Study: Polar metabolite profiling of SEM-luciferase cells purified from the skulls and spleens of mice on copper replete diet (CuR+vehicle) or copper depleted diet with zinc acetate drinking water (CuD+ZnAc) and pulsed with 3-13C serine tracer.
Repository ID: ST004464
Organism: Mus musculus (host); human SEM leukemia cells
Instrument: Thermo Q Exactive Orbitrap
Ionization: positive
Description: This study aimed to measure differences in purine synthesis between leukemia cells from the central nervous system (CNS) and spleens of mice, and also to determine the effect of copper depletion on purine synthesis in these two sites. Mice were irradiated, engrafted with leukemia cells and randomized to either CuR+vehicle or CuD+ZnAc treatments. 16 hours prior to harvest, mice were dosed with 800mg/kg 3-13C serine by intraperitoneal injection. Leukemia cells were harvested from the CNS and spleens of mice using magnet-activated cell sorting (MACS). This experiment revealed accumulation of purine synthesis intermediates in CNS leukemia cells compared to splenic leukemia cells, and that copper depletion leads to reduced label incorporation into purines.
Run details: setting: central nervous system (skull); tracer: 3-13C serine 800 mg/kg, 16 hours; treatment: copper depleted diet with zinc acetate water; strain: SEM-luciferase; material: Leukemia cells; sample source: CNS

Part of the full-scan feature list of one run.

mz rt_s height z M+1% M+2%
288.218 161 2.7e5 - - -
290.259 161 2.4e5 - - -
456.892 161 2.3e5 - - -
250.982 161 1.7e5 - - -
473.889 163 3.1e5 - - -
194.117 163 2.3e5 - - -
134.081 163 2.0e5 - - -
445.026 163 1.9e5 - - -
144.065 163 1.9e5 - - -
345.215 163 1.8e5 - - -
328.219 163 1.7e5 - - -
238.197 163 1.6e5 - - -
217.116 164 5.7e5 - - -
209.100 164 5.0e5 - - -
128.070 164 2.6e5 - - -
126.054 164 2.1e5 - - -
145.097 165 7.3e5 - - -
144.113 165 7.0e5 - - -
155.081 165 7.0e5 - - -
167.092 165 6.9e5 - - -
148.086 165 6.4e5 - - -
138.102 165 6.4e5 - - -
139.097 165 6.3e5 - - -
123.066 165 6.2e5 - - -
191.092 165 6.1e5 - - -
232.115 165 6.0e5 - - -
188.092 165 5.3e5 - - -
164.092 165 4.6e5 - - -
164.081 165 4.5e5 - - -
129.102 165 4.5e5 - - -
216.121 165 4.2e5 - - -
89.071 165 3.9e5 - - -
99.091 165 2.9e5 - - -
192.086 165 2.7e5 - - -
99.055 165 2.7e5 - - -
243.093 165 2.5e5 - - -
202.143 165 1.8e5 - - -
152.047 166 1.8e5 - - -
246.164 167 5.1e5 - - -
219.054 167 2.4e5 - - -
128.106 167 1.7e5 - - -
154.049 167 1.6e5 - - -
500.845 167 1.4e5 - - -
498.849 168 6.3e5 - - -
894.823 169 3.8e5 - - -
261.123 169 3.7e5 - - -
488.859 169 3.7e5 - - -
74.060 169 2.5e5 - - -
254.154 169 2.2e5 - - -
916.806 169 1.9e5 - - -
476.980 169 1.7e5 - - -
518.223 169 1.6e5 - - -
905.866 171 6.9e5 1 44 40
528.877 171 1.8e5 - - -
896.822 171 1.7e5 - - -
279.049 172 3.7e5 - - -
752.484 172 2.5e5 - - -
240.065 172 2.1e5 - - -
756.522 172 1.9e5 - - -
385.029 172 1.6e5 - - -
97.652 172 1.6e5 - - -
486.975 173 5.8e5 - - -
461.333 173 2.2e5 - - -
356.152 173 2.1e5 - - -
274.266 173 2.0e5 - - -
747.576 173 1.9e5 - - -
165.047 173 1.9e5 - - -
337.315 173 1.8e5 - - -
489.331 173 1.6e5 - - -
179.063 173 1.3e5 - - -
484.871 174 5.1e5 - - -
222.218 174 2.7e5 - - -
422.955 174 2.7e5 - - -
368.984 174 2.4e5 - - -
450.875 174 2.2e5 - - -
195.076 174 2.1e5 - - -
112.039 174 2.0e5 - - -
556.408 174 2.0e5 - - -
124.039 174 2.0e5 - - -
512.382 174 2.0e5 - - -
884.833 174 2.0e5 - - -
838.600 174 1.9e5 - - -
454.899 174 1.8e5 - - -
458.281 175 2.3e5 - - -
505.380 175 1.5e5 - - -
702.505 176 2.0e5 - - -
231.079 176 1.8e5 - - -
283.069 176 1.7e5 - - -
505.948 177 5.1e5 - - -
217.101 177 4.7e5 - - -
148.096 177 3.2e5 - - -
422.297 177 2.4e5 - - -
846.412 177 2.2e5 - - -
147.076 177 1.9e5 - - -
658.475 177 1.7e5 - - -
121.039 179 5.5e5 - - -
139.050 179 4.6e5 - - -
523.921 179 4.2e5 - - -
111.493 179 3.4e5 - - -
445.702 179 2.7e5 - - -
381.002 179 2.5e5 - - -
160.132 179 2.4e5 - - -
723.480 179 2.4e5 - - -
577.380 179 2.3e5 - - -
156.101 179 2.2e5 - - -
424.340 179 2.1e5 - - -
763.566 179 2.0e5 - - -
447.915 179 1.9e5 - - -
118.122 179 1.8e5 - - -
797.593 179 1.8e5 - - -
240.191 179 1.7e5 - - -
330.249 179 1.7e5 - - -
830.876 180 5.1e5 - - -
90.547 180 4.6e5 - - -
90.546 180 3.7e5 - - -
264.071 180 3.4e5 - - -
269.203 180 3.4e5 - - -
435.914 180 3.2e5 - - -
324.276 180 2.6e5 - - -
436.907 180 2.4e5 - - -
614.449 180 2.1e5 - - -
442.887 180 2.1e5 - - -
148.060 180 1.9e5 - - -
355.324 180 1.6e5 - - -
302.221 180 1.6e5 - - -
139.086 181 5.9e5 - - -
145.096 181 4.1e5 - - -
167.092 181 3.7e5 - - -
165.076 181 3.5e5 - - -
103.086 181 3.5e5 - - -
72.050 181 3.2e5 - - -
506.224 181 2.6e5 - - -
207.122 181 2.5e5 - - -
852.860 181 2.5e5 - - -
205.106 181 2.5e5 - - -
95.060 181 2.4e5 - - -
218.100 181 2.2e5 - - -
384.291 181 2.0e5 - - -
195.087 181 2.0e5 - - -
143.081 181 2.0e5 - - -
481.912 181 1.9e5 - - -
213.096 181 1.8e5 - - -
290.259 181 1.7e5 - - -
114.054 181 1.7e5 - - -
175.097 182 5.1e5 - - -
156.076 182 4.5e5 - - -
137.070 182 4.3e5 - - -
168.112 182 4.0e5 - - -
123.066 182 3.8e5 - - -
176.092 182 3.3e5 - - -
194.103 182 3.0e5 - - -
184.107 182 2.9e5 - - -
191.092 182 2.8e5 - - -
206.101 182 2.7e5 - - -
750.375 182 2.5e5 - - -
446.210 182 2.5e5 - - -
72.049 182 2.4e5 - - -
189.113 182 2.3e5 - - -
114.066 182 2.2e5 - - -
271.037 182 1.9e5 - - -
168.084 182 1.7e5 - - -
245.059 182 1.7e5 - - -
350.141 183 1.6e5 - - -
253.185 184 2.0e5 - - -
134.081 184 1.1e5 - - -
754.537 185 2.4e5 - - -
831.879 185 2.3e5 - - -
512.382 185 1.5e5 - - -
483.378 185 1.5e5 - - -
214.069 185 1.4e5 - - -
71.939 187 7.2e5 - - -
71.938 187 5.7e5 - - -
208.152 187 1.4e5 - - -
146.117 188 2.9e5 - - -
403.097 188 2.6e5 - - -
440.333 188 1.2e5 - - -
420.296 188 1.1e5 - - -
213.085 189 5.2e5 - - -
197.128 189 5.0e5 - - -
198.086 189 4.0e5 - - -
150.026 189 3.6e5 - - -
254.102 189 3.5e5 - - -
290.077 189 2.9e5 - - -
136.039 189 2.8e5 - - -
179.063 189 2.2e5 - - -
140.070 189 2.0e5 - - -
157.133 189 2.0e5 - - -
381.152 189 1.9e5 - - -
165.017 189 1.9e5 - - -
163.132 189 1.8e5 - - -
168.065 189 1.8e5 - - -
210.183 189 1.7e5 - - -
191.142 189 1.7e5 - - -
153.065 189 1.6e5 - - -
234.144 189 1.5e5 - - -
173.132 189 1.5e5 - - -
159.148 189 1.3e5 - - -
145.169 189 1.3e5 - - -
144.138 189 1.2e5 - - -
277.191 189 1.2e5 - - -
428.926 190 3.8e5 - - -
267.076 190 2.5e5 - - -
136.111 190 1.7e5 - - -
356.262 190 1.5e5 - - -
359.188 190 1.5e5 - - -
227.172 190 1.2e5 - - -
491.954 191 7.4e5 1 23 -
343.097 191 5.7e5 - - -
214.088 191 1.9e5 - - -
178.158 191 1.6e5 - - -
380.318 191 1.5e5 - - -
90.658 191 9.2e4 - - -
449.955 192 3.1e5 - - -
240.191 192 1.6e5 - - -
296.247 192 1.4e5 - - -
484.225 192 1.0e5 - - -
417.974 194 2.5e5 - - -
447.916 194 1.3e5 - - -
290.231 195 1.3e5 - - -
175.097 197 4.3e5 - - -
191.092 197 3.4e5 - - -
164.081 197 3.3e5 - - -
167.092 197 3.1e5 - - -
139.097 197 2.9e5 - - -
171.076 197 2.5e5 - - -
168.076 197 1.9e5 - - -
186.148 197 1.9e5 - - -
564.325 197 1.9e5 - - -
231.093 197 1.7e5 - - -
218.100 197 1.7e5 - - -
151.086 197 1.6e5 - - -
258.162 197 1.2e5 - - -
366.986 198 2.3e5 - - -
285.196 198 1.6e5 - - -
127.086 199 6.3e5 - - -
131.033 199 5.0e5 - - -
186.075 199 2.6e5 - - -
364.971 199 2.4e5 - - -
103.086 199 2.1e5 - - -
126.102 199 2.1e5 - - -
814.599 199 1.5e5 - - -
261.061 199 1.3e5 - - -
94.045 199 1.2e5 - - -
123.040 199 1.1e5 - - -
869.915 200 2.3e5 - - -
95.060 200 1.9e5 - - -
235.003 200 1.6e5 - - -
378.150 200 1.6e5 - - -
338.143 200 1.2e5 - - -
90.658 200 1.1e5 - - -
336.009 202 2.7e5 - - -
333.286 202 1.9e5 - - -
326.994 202 1.7e5 - - -
377.307 202 1.4e5 - - -
384.291 202 1.3e5 - - -
831.879 202 1.2e5 - - -
752.374 202 1.2e5 - - -
336.296 202 9.7e4 - - -
328.991 203 1.7e5 - - -
709.482 203 1.6e5 - - -
131.085 203 1.0e5 - - -
414.006 204 5.4e5 - - -
165.017 204 1.7e5 - - -
219.139 204 1.6e5 - - -
445.309 205 1.3e5 - - -
330.249 205 1.1e5 - - -
832.555 205 1.1e5 - - -
184.132 206 1.1e5 - - -
295.142 207 1.7e5 - - -
483.378 207 1.3e5 - - -
402.983 208 2.0e5 - - -
232.077 208 1.9e5 - - -
763.568 208 1.4e5 - - -
413.961 210 5.1e5 - - -
172.060 210 3.0e5 - - -
297.231 210 1.8e5 - - -
181.158 210 1.4e5 - - -
413.760 210 1.4e5 - - -
128.143 210 1.3e5 - - -
137.095 210 1.3e5 - - -
768.558 210 1.2e5 - - -
414.214 210 1.1e5 - - -
313.225 210 1.1e5 - - -
174.112 210 1.0e5 - - -
239.171 211 5.5e5 1 20 -
157.096 211 2.1e5 - - -
150.127 211 1.6e5 - - -
421.312 211 1.5e5 - - -
754.537 211 1.1e5 - - -
196.096 211 8.9e4 - - -
270.053 212 2.3e5 - - -
337.315 212 1.9e5 - - -
199.143 212 1.3e5 - - -
295.215 212 1.2e5 - - -
831.877 212 1.1e5 - - -
724.494 212 1.0e5 - - -
214.142 212 9.9e4 - - -
154.097 213 2.3e5 - - -
114.054 213 1.5e5 - - -
126.066 213 1.3e5 - - -
180.174 213 1.2e5 - - -
222.146 213 1.1e5 - - -
123.116 213 1.0e5 - - -
321.301 213 9.7e4 - - -
241.150 214 3.6e5 - - -
229.150 214 1.8e5 - - -
705.551 214 1.1e5 - - -
162.075 215 4.7e5 - - -
163.147 215 1.5e5 - - -
702.504 215 1.4e5 - - -
247.160 215 1.2e5 - - -
706.504 215 1.2e5 - - -
208.204 215 1.2e5 - - -
112.095 215 1.1e5 - - -
437.349 215 1.0e5 - - -
718.504 215 9.0e4 - - -
137.065 217 1.2e5 - - -
814.940 217 1.2e5 - - -
556.408 217 1.1e5 - - -
296.247 217 1.1e5 - - -
302.221 217 1.1e5 - - -
682.453 217 1.0e5 - - -
174.184 217 9.4e4 - - -
311.210 217 9.2e4 - - -
413.938 218 1.5e5 - - -
832.875 218 9.6e4 - - -
213.096 219 1.1e5 - - -
413.753 219 1.1e5 - - -
168.065 219 1.1e5 - - -
372.328 219 8.9e4 - - -
227.172 220 1.1e5 - - -
163.132 220 9.5e4 - - -
283.181 221 2.0e5 - - -
210.132 221 1.3e5 - - -
445.151 222 1.5e5 - - -
846.412 222 1.2e5 - - -
144.084 222 1.0e5 - - -
254.078 222 8.1e4 - - -
362.141 223 1.7e5 - - -
285.196 223 1.4e5 - - -
128.107 223 1.3e5 - - -
564.325 223 1.3e5 - - -
747.575 223 1.2e5 - - -
184.096 223 1.1e5 - - -
439.356 223 7.2e4 - - -
158.089 225 1.6e5 - - -
344.190 225 1.0e5 - - -
144.138 225 9.2e4 - - -
316.198 225 9.1e4 - - -
228.155 225 9.0e4 - - -
791.935 226 5.1e5 - - -
280.153 226 2.6e5 - - -
152.107 226 2.3e5 - - -
126.066 226 2.0e5 - - -
158.117 227 2.1e5 - - -
146.117 227 1.8e5 - - -
311.025 227 1.7e5 - - -
115.069 227 1.6e5 - - -
199.116 227 1.5e5 - - -
176.120 227 1.4e5 - - -
174.106 227 1.1e5 - - -
445.309 227 1.1e5 - - -
207.111 227 8.2e4 - - -
103.054 228 4.0e5 - - -
112.039 228 3.5e5 - - -
171.102 228 1.6e5 - - -
484.224 228 1.2e5 - - -
200.127 228 1.2e5 - - -
752.374 228 1.1e5 - - -
131.049 228 1.1e5 - - -
95.060 228 1.1e5 - - -
454.108 228 1.1e5 - - -
378.150 228 1.0e5 - - -
182.189 228 8.9e4 - - -
133.079 228 7.8e4 - - -
334.099 229 6.1e5 1 14 -
118.065 229 5.9e5 - - -
111.081 229 5.8e5 - - -
256.257 229 2.6e5 - - -
413.946 229 2.6e5 - - -
190.085 229 2.2e5 - - -
347.092 229 1.9e5 - - -
381.152 229 1.9e5 - - -
355.324 229 1.5e5 - - -
217.137 229 1.2e5 - - -
334.296 229 1.2e5 - - -
147.080 229 1.1e5 - - -
118.082 229 1.1e5 - - -
123.040 229 1.0e5 - - -
90.657 229 7.9e4 - - -
98.071 230 2.1e5 - - -
271.037 230 1.9e5 - - -
198.112 230 1.2e5 - - -
315.040 230 1.2e5 - - -
216.156 230 1.1e5 - - -
243.044 230 1.1e5 - - -
763.568 230 1.1e5 - - -
720.556 230 9.4e4 - - -
754.538 230 7.9e4 - - -
97.076 231 2.7e5 - - -
